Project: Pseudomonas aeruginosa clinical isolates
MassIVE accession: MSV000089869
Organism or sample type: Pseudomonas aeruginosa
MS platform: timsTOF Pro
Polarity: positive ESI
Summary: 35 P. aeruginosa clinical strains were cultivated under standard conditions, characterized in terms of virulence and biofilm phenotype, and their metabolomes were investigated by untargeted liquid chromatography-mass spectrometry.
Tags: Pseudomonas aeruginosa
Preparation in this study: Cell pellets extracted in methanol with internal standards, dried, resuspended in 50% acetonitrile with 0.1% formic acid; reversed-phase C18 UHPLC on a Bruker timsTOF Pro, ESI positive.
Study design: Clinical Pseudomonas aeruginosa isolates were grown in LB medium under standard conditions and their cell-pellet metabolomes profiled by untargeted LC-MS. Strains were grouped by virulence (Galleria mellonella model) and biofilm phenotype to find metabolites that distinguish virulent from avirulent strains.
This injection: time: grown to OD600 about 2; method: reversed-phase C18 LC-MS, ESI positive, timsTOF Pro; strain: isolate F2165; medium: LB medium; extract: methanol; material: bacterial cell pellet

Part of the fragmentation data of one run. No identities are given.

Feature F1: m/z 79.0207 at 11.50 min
> 46.9940:6
> 48.9736:5
> 61.0099:18
> 62.0183:8
> 62.9900:6
> 63.9972:100
> 79.0210:44

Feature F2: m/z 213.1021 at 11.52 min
> 94.0612:11
> 97.9944:14
> 140.0477:18
> 155.0602:12
> 169.0764:33
> 170.0844:36
> 171.0813:22
> 182.0488:12
> 198.0812:24
> 213.1006:100

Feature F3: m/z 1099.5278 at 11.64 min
> 70.0643:100
> 127.0894:15
> 136.0750:16
> 155.0802:34
> 183.1518:31
> 230.1153:22
> 238.0938:15
> 351.1727:16
> 365.2176:32
> 594.3209:49

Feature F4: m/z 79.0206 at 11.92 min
> 46.9934:5
> 48.9734:4
> 61.0100:17
> 62.0180:8
> 62.9894:3
> 63.9972:100
> 79.0208:50

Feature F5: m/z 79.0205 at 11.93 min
> 46.9938:8
> 48.9730:4
> 61.0102:13
> 62.0175:5
> 63.9970:100
> 79.0202:58

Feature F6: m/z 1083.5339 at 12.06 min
> 70.0646:100
> 86.0989:11
> 155.0810:23
> 167.1166:12
> 185.0932:18
> 213.0875:30
> 245.1263:10
> 342.1817:18
> 429.7279:11
> 1083.5391:27

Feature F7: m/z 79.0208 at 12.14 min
> 46.9939:4
> 48.9737:2
> 61.0103:5
> 62.0186:11
> 62.9893:2
> 63.9969:100
> 79.0207:57

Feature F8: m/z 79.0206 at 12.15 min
> 46.9948:10
> 59.9774:3
> 61.0102:17
> 62.0176:10
> 62.9890:9
> 63.9973:100
> 65.4789:4
> 72.9902:2
> 79.0206:60

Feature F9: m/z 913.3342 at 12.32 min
> 110.0708:2
> 343.0832:14
> 344.0867:2
> 369.0623:59
> 370.0640:6
> 371.0629:3
> 468.1674:100
> 469.1714:21
> 470.1637:6
> 490.1469:3

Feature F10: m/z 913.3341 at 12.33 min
> 343.0826:11
> 369.0624:51
> 370.0643:6
> 468.1678:100
> 469.1705:26
> 470.1664:6

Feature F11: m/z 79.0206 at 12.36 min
> 46.9940:16
> 48.9738:5
> 62.0181:9
> 62.9889:13
> 63.9972:100
> 65.0012:4
> 65.4779:6
> 77.0381:3
> 79.0209:45

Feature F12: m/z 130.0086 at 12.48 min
> 55.9346:10
> 60.9857:100
> 62.9815:20
> 68.0474:12
> 70.0641:11
> 83.9831:9
> 86.0978:14
> 88.9920:29
> 90.9880:20
> 128.0597:9

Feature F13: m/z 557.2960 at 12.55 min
> 70.0644:100
> 71.0497:10
> 72.0794:7
> 81.0723:7
> 86.0990:8
> 207.1320:11
> 225.1229:8
> 263.1391:24
> 295.1651:10
> 360.1939:24

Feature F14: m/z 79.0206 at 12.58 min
> 45.9744:6
> 45.9862:10
> 46.9944:32
> 47.9670:8
> 48.9735:13
> 62.0212:6
> 62.9891:26
> 63.9971:100
> 65.9929:8
> 79.0180:5

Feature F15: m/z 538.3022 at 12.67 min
> 70.0642:12
> 154.0655:16
> 156.0824:16
> 169.0766:100
> 170.0803:14
> 183.0921:13
> 195.0922:13
> 250.1797:15
> 324.1676:13
> 395.2318:32

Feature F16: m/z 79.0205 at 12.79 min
> 45.9873:2
> 48.9737:4
> 61.0099:14
> 62.0194:5
> 62.9892:2
> 63.9971:100
> 65.0002:2
> 79.0209:64

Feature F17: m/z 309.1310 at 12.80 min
> 104.0535:10
> 120.9944:11
> 130.1037:14
> 137.0037:12
> 153.0899:12
> 155.0874:10
> 163.0284:5
> 175.0501:8
> 177.0087:7
> 309.1304:100

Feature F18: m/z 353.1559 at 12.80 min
> 61.0089:21
> 81.0201:16
> 86.0946:15
> 101.0425:16
> 117.0554:12
> 142.9475:12
> 145.1008:11
> 195.0597:11
> 255.2097:13
> 353.1559:100

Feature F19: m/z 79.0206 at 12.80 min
> 46.9935:6
> 48.9734:3
> 61.0096:12
> 62.0180:10
> 62.9885:6
> 63.9971:100
> 79.0207:51

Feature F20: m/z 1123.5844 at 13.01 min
> 70.0647:100
> 199.1073:11
> 217.1378:10
> 227.1031:12
> 295.1647:23
> 344.1831:15
> 539.2879:21
> 540.2920:14
> 652.3680:41
> 653.3691:12

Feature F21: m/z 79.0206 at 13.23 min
> 45.9732:3
> 46.9936:5
> 58.9878:4
> 61.0096:15
> 62.0169:9
> 62.9890:7
> 63.9972:100
> 64.9734:2
> 68.9822:3
> 79.0204:51

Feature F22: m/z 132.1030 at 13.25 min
> 56.9650:13
> 57.0560:14
> 69.0695:21
> 70.0708:12
> 86.0951:100
> 86.9030:5
> 89.1139:7
> 98.9784:12
> 122.0193:11

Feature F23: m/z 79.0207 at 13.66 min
> 46.9943:48
> 47.9649:8
> 48.9732:20
> 51.0234:4
> 61.0103:9
> 62.0192:5
> 62.9888:22
> 63.9972:100
> 65.9920:7
> 79.0217:12

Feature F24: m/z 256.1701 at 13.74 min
> 91.0037:11
> 120.0462:11
> 154.0651:22
> 159.0730:17
> 172.0755:30
> 183.0696:36
> 184.0750:47
> 198.0911:40
> 199.1029:18
> 256.1681:100

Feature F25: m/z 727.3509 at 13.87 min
> 70.0620:13
> 183.1493:36
> 211.1438:32
> 217.1133:14
> 233.0847:17
> 261.0766:100
> 262.0801:30
> 326.2112:17
> 374.1598:29
> 375.1655:14

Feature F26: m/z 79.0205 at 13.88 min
> 46.9943:56
> 48.9735:10
> 60.9738:6
> 61.0112:6
> 62.0183:8
> 62.9887:15
> 63.9973:100
> 65.9927:8
> 71.4926:5
> 79.0213:7

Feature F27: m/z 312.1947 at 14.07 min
> 58.9959:7
> 72.0802:8
> 93.0712:10
> 101.0179:6
> 124.0492:9
> 181.0877:8
> 200.1091:18
> 211.0916:10
> 288.9297:6
> 312.1966:100

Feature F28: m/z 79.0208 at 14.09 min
> 45.9851:8
> 46.9957:4
> 48.9734:8
> 60.4797:4
> 61.0096:13
> 62.0201:3
> 63.9973:100
> 65.4786:7
> 77.0383:4
> 79.0212:16

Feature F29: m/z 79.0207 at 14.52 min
> 46.9937:11
> 48.9737:3
> 60.4798:4
> 61.0102:2
> 62.0185:5
> 63.9969:100
> 64.9756:3
> 64.9996:2
> 68.9836:3
> 79.0205:40

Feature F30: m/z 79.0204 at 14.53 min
> 46.9935:2
> 51.4734:3
> 60.4798:2
> 61.0100:16
> 62.0179:11
> 62.9888:5
> 63.9970:100
> 65.4794:3
> 79.0210:56

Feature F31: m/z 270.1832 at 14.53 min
> 85.1002:8
> 106.0754:12
> 109.1044:9
> 143.0730:25
> 145.0514:10
> 148.9964:8
> 159.0681:42
> 172.0762:28
> 198.0927:17
> 270.1860:100

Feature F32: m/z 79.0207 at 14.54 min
> 45.9858:3
> 46.9949:23
> 48.9732:6
> 59.9772:4
> 61.0105:9
> 62.0175:8
> 62.9898:21
> 63.9971:100
> 65.9928:9
> 79.0205:7

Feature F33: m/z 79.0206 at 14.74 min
> 48.9739:8
> 61.0105:13
> 62.0181:11
> 62.9884:4
> 63.9972:100
> 65.0003:3
> 68.4940:3
> 69.4831:3
> 72.9921:3
> 79.0204:56

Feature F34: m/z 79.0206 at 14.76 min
> 46.9947:3
> 61.0101:15
> 62.0176:5
> 62.9894:5
> 63.9973:100
> 64.9731:2
> 65.4783:3
> 71.4883:2
> 79.0208:48

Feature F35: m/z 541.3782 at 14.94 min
> 159.0681:57
> 160.0733:7
> 168.0816:7
> 172.0763:26
> 184.0766:42
> 185.0840:15
> 270.1867:100
> 271.1875:23
> 272.2002:87
> 273.2043:11

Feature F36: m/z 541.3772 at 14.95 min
> 159.0686:22
> 168.0819:8
> 172.0757:9
> 173.0852:6
> 184.0760:26
> 185.0824:22
> 270.1856:57
> 271.1878:8
> 272.2007:100
> 273.2041:10

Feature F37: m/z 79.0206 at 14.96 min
> 45.9857:20
> 46.9948:38
> 48.9734:26
> 54.4966:16
> 57.9674:16
> 60.9732:11
> 62.9903:17
> 63.9972:100
> 65.9907:12
> 79.0208:9

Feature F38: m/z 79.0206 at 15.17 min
> 46.9937:3
> 61.0101:13
> 62.0182:6
> 62.9900:8
> 63.9969:100
> 64.9711:4
> 65.4798:4
> 79.0208:33

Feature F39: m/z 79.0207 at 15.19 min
> 46.9943:12
> 58.9873:4
> 60.4819:3
> 61.0099:12
> 62.9890:3
> 63.9971:100
> 64.9744:3
> 69.4846:3
> 74.4835:3
> 79.0204:61

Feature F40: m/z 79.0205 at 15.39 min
> 48.9729:9
> 58.9864:3
> 60.9742:3
> 61.0103:9
> 62.0173:3
> 62.9896:10
> 63.9975:100
> 65.0000:3
> 65.4773:3
> 79.0208:48

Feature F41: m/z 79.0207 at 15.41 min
> 46.9952:5
> 48.9728:5
> 61.0100:8
> 62.0177:10
> 62.9900:3
> 63.9970:100
> 65.0015:3
> 65.4785:3
> 66.4914:3
> 79.0209:50

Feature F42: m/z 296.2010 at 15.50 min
> 154.0699:10
> 158.0610:14
> 159.0679:48
> 183.0669:11
> 184.0742:36
> 185.0832:29
> 186.0909:10
> 196.0756:18
> 210.0908:25
> 296.2000:100

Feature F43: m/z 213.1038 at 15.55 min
> 80.9466:8
> 84.9621:11
> 128.0559:8
> 160.0758:9
> 167.0613:10
> 169.0773:23
> 170.0841:22
> 171.0865:15
> 198.0788:20
> 213.1021:100

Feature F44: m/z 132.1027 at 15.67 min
> 62.9285:4
> 62.9817:7
> 69.0691:25
> 70.0656:9
> 86.0957:100
> 87.0995:20
> 90.9771:5
> 91.0366:8
> 118.9822:10

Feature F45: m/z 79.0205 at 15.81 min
> 45.9745:3
> 46.9942:29
> 48.9759:3
> 62.9897:15
> 63.9975:100
> 64.9698:3
> 65.4786:3
> 65.9922:6
> 68.4991:3
> 79.0216:10

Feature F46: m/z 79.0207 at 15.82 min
> 48.9735:2
> 50.9719:4
> 61.0100:18
> 62.0188:10
> 62.9893:10
> 63.9969:100
> 64.9674:2
> 67.9952:4
> 79.0200:49

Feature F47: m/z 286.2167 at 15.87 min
> 68.0135:8
> 90.9759:7
> 120.0455:8
> 128.0474:6
> 130.0640:17
> 158.0593:7
> 159.0690:40
> 172.0762:42
> 184.0756:13
> 286.2167:100

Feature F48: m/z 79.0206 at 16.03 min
> 46.9951:7
> 48.9736:3
> 60.4800:4
> 61.0089:6
> 62.0180:11
> 62.9902:7
> 63.9972:100
> 69.4858:3
> 72.9898:7
> 79.0206:65

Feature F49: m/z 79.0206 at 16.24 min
> 46.9934:6
> 48.9728:12
> 53.0372:4
> 55.9782:4
> 61.0098:12
> 62.0186:8
> 62.9901:3
> 63.9971:100
> 79.0208:60

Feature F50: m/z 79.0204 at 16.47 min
> 46.9939:33
> 47.9645:9
> 48.9739:23
> 54.4961:6
> 61.0107:7
> 62.9920:12
> 63.0065:10
> 63.9971:100
> 68.4991:12

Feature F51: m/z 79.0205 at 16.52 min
> 46.9939:26
> 48.9749:5
> 54.4963:13
> 62.9895:18
> 63.9975:100
> 64.9857:3
> 64.9990:6
> 68.0072:7
> 72.9359:3
> 79.0206:12

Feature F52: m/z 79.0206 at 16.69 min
> 46.9939:7
> 47.5095:4
> 47.9654:11
> 58.9873:14
> 62.0163:11
> 62.9888:12
> 63.9972:100
> 64.9788:13
> 79.0201:65

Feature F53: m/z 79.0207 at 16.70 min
> 46.9937:11
> 48.9728:7
> 61.0099:12
> 62.0174:7
> 63.9968:100
> 69.4869:10
> 79.0203:33

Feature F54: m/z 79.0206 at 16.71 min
> 46.9936:6
> 48.9714:7
> 50.0136:7
> 56.9648:6
> 61.0106:11
> 62.0175:7
> 63.9969:100
> 64.9744:15
> 68.9814:5
> 79.0211:22

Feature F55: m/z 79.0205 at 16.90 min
> 46.9937:6
> 48.9734:6
> 61.0100:10
> 62.0178:14
> 62.9891:3
> 63.9973:100
> 64.9962:4
> 65.0020:4
> 79.0205:40

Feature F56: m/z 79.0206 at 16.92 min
> 48.9738:4
> 60.9709:3
> 61.0104:10
> 62.0172:7
> 62.9898:8
> 63.9968:100
> 64.9959:4
> 69.4855:4
> 72.9894:4
> 79.0203:48

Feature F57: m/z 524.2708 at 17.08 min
> 124.9376:12
> 167.9789:17
> 196.0939:16
> 198.9701:9
> 216.9216:10
> 252.9834:9
> 272.9673:10
> 463.2227:26
> 464.2273:11
> 524.2711:100

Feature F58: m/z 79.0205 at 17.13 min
> 46.9947:14
> 48.9715:7
> 60.9743:4
> 61.0105:11
> 62.9879:5
> 63.9975:100
> 79.0208:81

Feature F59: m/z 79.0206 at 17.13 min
> 46.9932:8
> 48.9722:4
> 50.9868:4
> 51.4738:4
> 61.0095:18
> 62.0191:3
> 63.9970:100
> 79.0206:40

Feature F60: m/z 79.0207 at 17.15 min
> 46.9955:8
> 48.9725:8
> 61.0086:26
> 62.9879:11
> 63.9973:100
> 65.4797:14
> 67.9927:16
> 79.0207:26
